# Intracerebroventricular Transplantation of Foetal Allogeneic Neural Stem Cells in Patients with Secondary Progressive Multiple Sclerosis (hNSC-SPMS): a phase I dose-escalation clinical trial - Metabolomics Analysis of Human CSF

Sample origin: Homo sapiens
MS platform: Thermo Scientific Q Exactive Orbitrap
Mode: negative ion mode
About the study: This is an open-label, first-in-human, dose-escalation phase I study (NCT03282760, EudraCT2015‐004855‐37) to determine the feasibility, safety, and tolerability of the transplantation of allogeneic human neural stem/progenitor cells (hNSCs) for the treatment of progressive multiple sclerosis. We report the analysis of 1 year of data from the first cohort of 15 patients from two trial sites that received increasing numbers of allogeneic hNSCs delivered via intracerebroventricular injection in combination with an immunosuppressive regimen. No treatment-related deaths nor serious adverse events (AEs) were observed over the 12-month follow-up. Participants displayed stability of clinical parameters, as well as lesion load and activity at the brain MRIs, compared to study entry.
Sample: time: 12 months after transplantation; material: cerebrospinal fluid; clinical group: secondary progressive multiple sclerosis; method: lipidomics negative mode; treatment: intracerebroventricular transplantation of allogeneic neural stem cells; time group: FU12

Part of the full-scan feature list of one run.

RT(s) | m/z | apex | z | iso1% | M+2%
282 | 344.9996 | 4.0e4 | - | - | -
282 | 315.0066 | 2.9e4 | - | - | -
282 | 219.9774 | 2.8e4 | - | - | -
282 | 364.9887 | 2.1e4 | - | - | -
282 | 330.9840 | 1.9e4 | - | - | -
282 | 212.9477 | 1.4e4 | - | - | -
282 | 341.1098 | 1.4e4 | - | - | -
282 | 224.9740 | 1.3e4 | - | - | -
282 | 205.9616 | 1.3e4 | - | - | -
282 | 279.0397 | 9.7e3 | - | - | -
282 | 317.0038 | 9.5e3 | - | - | -
282 | 316.9681 | 8.1e3 | - | - | -
282 | 126.0550 | 7.3e3 | - | - | -
282 | 125.0709 | 7.0e3 | - | - | -
282 | 331.9967 | 6.9e3 | - | - | -
282 | 306.9753 | 6.8e3 | - | - | -
282 | 298.2476 | 6.2e3 | - | - | -
283 | 343.0377 | 7.0e4 | 1 | 28 | 34
283 | 222.9769 | 6.8e4 | - | - | -
283 | 203.9996 | 4.6e4 | - | - | -
283 | 159.0142 | 3.3e4 | - | - | -
283 | 237.0289 | 2.8e4 | - | - | -
283 | 194.9814 | 2.2e4 | - | - | -
283 | 220.9958 | 2.1e4 | - | - | -
283 | 379.0044 | 2.1e4 | - | - | -
283 | 284.9911 | 1.7e4 | - | - | -
283 | 171.0143 | 1.5e4 | - | - | -
283 | 279.0761 | 1.3e4 | - | - | -
283 | 259.1218 | 1.2e4 | - | - | -
283 | 222.6778 | 8.1e3 | - | - | -
283 | 231.0362 | 7.1e3 | - | - | -
283 | 269.0135 | 6.4e4 | - | - | -
283 | 238.9899 | 3.7e4 | - | - | -
283 | 237.9925 | 3.2e4 | - | - | -
283 | 254.9977 | 2.6e4 | - | - | -
283 | 157.0349 | 2.6e4 | - | - | -
283 | 303.0229 | 2.0e4 | - | - | -
283 | 289.0070 | 2.0e4 | - | - | -
283 | 386.9834 | 1.9e4 | - | - | -
283 | 254.9488 | 1.8e4 | - | - | -
283 | 304.9786 | 1.6e4 | - | - | -
283 | 434.2187 | 1.1e4 | - | - | -
283 | 337.0017 | 1.1e4 | - | - | -
283 | 205.9974 | 8.6e3 | - | - | -
284 | 283.0292 | 8.5e4 | 1 | 15 | 20
284 | 234.9760 | 7.4e4 | - | - | -
284 | 238.8920 | 4.7e4 | - | - | -
284 | 127.0002 | 3.2e4 | - | - | -
284 | 236.9714 | 2.6e4 | - | - | -
284 | 172.9573 | 2.6e4 | - | - | -
284 | 260.8741 | 2.5e4 | - | - | -
284 | 365.0325 | 2.5e4 | - | - | -
284 | 178.9501 | 2.4e4 | - | - | -
284 | 154.9466 | 2.2e4 | - | - | -
284 | 524.1126 | 2.2e4 | - | - | -
284 | 215.0048 | 2.0e4 | - | - | -
284 | 260.9541 | 2.0e4 | - | - | -
284 | 351.0170 | 1.9e4 | - | - | -
284 | 299.0067 | 1.9e4 | - | - | -
284 | 196.9940 | 1.7e4 | - | - | -
284 | 311.0020 | 1.7e4 | - | - | -
284 | 318.9950 | 1.7e4 | - | - | -
284 | 161.0097 | 1.6e4 | - | - | -
284 | 400.9993 | 1.5e4 | - | - | -
284 | 174.0013 | 1.4e4 | - | - | -
284 | 393.0049 | 1.3e4 | - | - | -
284 | 168.0020 | 1.2e4 | - | - | -
284 | 257.0521 | 1.2e4 | - | - | -
284 | 1438.3438 | 9.9e3 | - | - | -
284 | 258.9846 | 9.6e3 | - | - | -
284 | 211.8826 | 8.7e3 | - | - | -
284 | 358.9956 | 8.1e3 | - | - | -
284 | 141.0523 | 3.8e4 | - | - | -
284 | 291.0082 | 2.1e4 | - | - | -
284 | 325.0172 | 1.7e4 | - | - | -
284 | 209.0043 | 1.6e4 | - | - | -
284 | 373.0112 | 1.5e4 | - | - | -
284 | 243.0140 | 1.2e4 | - | - | -
284 | 407.0204 | 1.1e4 | - | - | -
284 | 276.9922 | 1.0e4 | - | - | -
284 | 331.0007 | 9.3e3 | - | - | -
285 | 211.1703 | 7.1e3 | - | - | -
285 | 272.1509 | 8.6e3 | - | - | -
285 | 295.2284 | 8.6e3 | - | - | -
285 | 226.1084 | 8.4e3 | - | - | -
286 | 284.1704 | 1.4e4 | - | - | -
286 | 263.0129 | 8.7e3 | - | - | -
286 | 365.2192 | 8.3e3 | - | - | -
286 | 135.0554 | 8.1e3 | - | - | -
286 | 238.1450 | 7.9e3 | - | - | -
286 | 187.0872 | 7.3e3 | - | - | -
286 | 204.1238 | 7.1e3 | - | - | -
286 | 178.0867 | 6.9e3 | - | - | -
286 | 240.1608 | 6.3e3 | - | - | -
286 | 282.9487 | 1.6e4 | - | - | -
286 | 669.1208 | 9.5e3 | - | - | -
286 | 182.0929 | 8.1e3 | - | - | -
286 | 327.1929 | 7.3e3 | - | - | -
286 | 373.0633 | 1.2e4 | - | - | -
286 | 448.0830 | 1.1e4 | - | - | -
286 | 232.9656 | 8.8e3 | - | - | -
286 | 396.9720 | 6.8e3 | - | - | -
287 | 246.9814 | 3.8e4 | - | - | -
287 | 328.9849 | 2.4e4 | - | - | -
287 | 448.0651 | 1.4e4 | - | - | -
287 | 233.1296 | 8.2e3 | - | - | -
287 | 229.1091 | 6.4e3 | - | - | -
287 | 563.1305 | 6.2e3 | - | - | -
287 | 215.1651 | 5.8e3 | - | - | -
287 | 191.0934 | 5.4e3 | - | - | -
287 | 276.8747 | 2.0e4 | - | - | -
287 | 411.0246 | 1.1e4 | - | - | -
287 | 583.1029 | 7.9e3 | - | - | -
287 | 160.9731 | 7.1e3 | - | - | -
288 | 247.0179 | 1.9e4 | - | - | -
288 | 410.9877 | 1.5e4 | - | - | -
288 | 345.0160 | 1.2e4 | - | - | -
288 | 243.0535 | 7.7e3 | - | - | -
288 | 331.9595 | 6.5e3 | - | - | -
288 | 200.8926 | 5.6e3 | - | - | -
288 | 198.8968 | 1.5e4 | - | - | -
288 | 300.0443 | 1.2e4 | - | - | -
288 | 449.0621 | 9.2e3 | - | - | -
288 | 231.1432 | 8.2e3 | - | - | -
288 | 247.0542 | 7.9e3 | - | - | -
288 | 165.0186 | 7.3e3 | - | - | -
288 | 227.0289 | 7.3e3 | - | - | -
288 | 201.1492 | 6.3e3 | - | - | -
288 | 389.2915 | 5.4e4 | - | - | -
288 | 282.2524 | 1.2e4 | - | - | -
288 | 279.2335 | 1.1e4 | - | - | -
288 | 656.1602 | 9.7e3 | - | - | -
288 | 505.0519 | 8.3e3 | - | - | -
288 | 657.1586 | 6.8e3 | - | - | -
288 | 375.0249 | 6.4e3 | - | - | -
289 | 671.1003 | 5.0e4 | 1 | 59 | 51
289 | 449.0440 | 2.3e4 | 1 | 41 | -
289 | 581.1050 | 2.3e4 | 1 | 50 | -
289 | 597.0999 | 1.2e4 | - | - | -
289 | 431.0332 | 1.2e4 | - | - | -
289 | 352.9823 | 8.9e3 | - | - | -
289 | 803.1606 | 8.3e3 | - | - | -
289 | 222.6782 | 7.6e3 | - | - | -
289 | 341.2085 | 7.3e3 | - | - | -
289 | 156.9900 | 7.2e3 | - | - | -
289 | 172.1417 | 7.1e3 | - | - | -
289 | 492.9912 | 6.6e3 | - | - | -
289 | 221.0490 | 6.2e3 | - | - | -
289 | 491.0906 | 6.1e3 | - | - | -
289 | 611.1334 | 1.6e4 | - | - | -
289 | 729.1788 | 1.2e4 | 1 | 72 | -
289 | 186.1575 | 9.1e3 | - | - | -
289 | 285.2076 | 8.7e3 | - | - | -
289 | 267.2334 | 8.3e3 | - | - | -
289 | 191.1073 | 6.8e3 | - | - | -
290 | 390.2951 | 1.4e4 | - | - | -
290 | 432.1245 | 1.1e4 | - | - | -
290 | 392.0746 | 9.4e3 | - | - | -
290 | 222.9367 | 8.3e3 | - | - | -
290 | 438.8285 | 8.1e3 | - | - | -
290 | 376.9070 | 7.7e3 | - | - | -
290 | 158.8923 | 2.9e4 | - | - | -
290 | 674.1292 | 9.5e3 | - | - | -
290 | 301.0061 | 9.2e3 | - | - | -
290 | 377.0040 | 8.3e3 | - | - | -
290 | 173.0925 | 7.0e3 | - | - | -
290 | 313.2390 | 6.9e3 | - | - | -
290 | 263.1404 | 6.8e3 | - | - | -
290 | 264.1821 | 6.3e3 | - | - | -
291 | 314.9692 | 9.9e3 | - | - | -
291 | 683.1732 | 8.8e3 | - | - | -
291 | 232.1093 | 7.3e3 | - | - | -
291 | 405.2864 | 9.2e3 | - | - | -
291 | 225.1496 | 7.7e3 | - | - | -
291 | 221.0668 | 5.7e3 | - | - | -
292 | 403.2706 | 6.7e3 | - | - | -
292 | 130.0862 | 6.3e3 | - | - | -
292 | 322.1779 | 6.2e3 | - | - | -
292 | 282.9953 | 8.6e3 | - | - | -
292 | 268.8604 | 7.9e3 | - | - | -
292 | 270.9792 | 6.7e3 | - | - | -
293 | 201.1492 | 6.6e3 | - | - | -
293 | 364.9613 | 8.1e3 | - | - | -
293 | 238.1199 | 6.4e3 | - | - | -
293 | 281.1875 | 6.0e3 | - | - | -
293 | 161.8888 | 5.7e3 | - | - | -
293 | 158.1259 | 6.8e3 | - | - | -
293 | 161.9128 | 6.4e3 | - | - | -
293 | 238.1449 | 5.9e3 | - | - | -
294 | 272.8837 | 8.5e3 | - | - | -
294 | 316.8906 | 8.1e3 | - | - | -
294 | 179.0135 | 6.4e3 | - | - | -
294 | 162.8874 | 5.2e3 | - | - | -
294 | 158.8923 | 4.3e4 | - | - | -
294 | 376.9072 | 7.9e3 | - | - | -
295 | 334.8967 | 7.8e3 | - | - | -
295 | 308.9166 | 6.4e3 | - | - | -
296 | 380.9405 | 9.1e3 | - | - | -
296 | 150.9879 | 5.6e3 | - | - | -
296 | 172.9572 | 5.6e3 | - | - | -
296 | 159.9384 | 5.8e3 | - | - | -
297 | 172.1417 | 6.2e3 | - | - | -
298 | 229.1558 | 5.6e3 | - | - | -
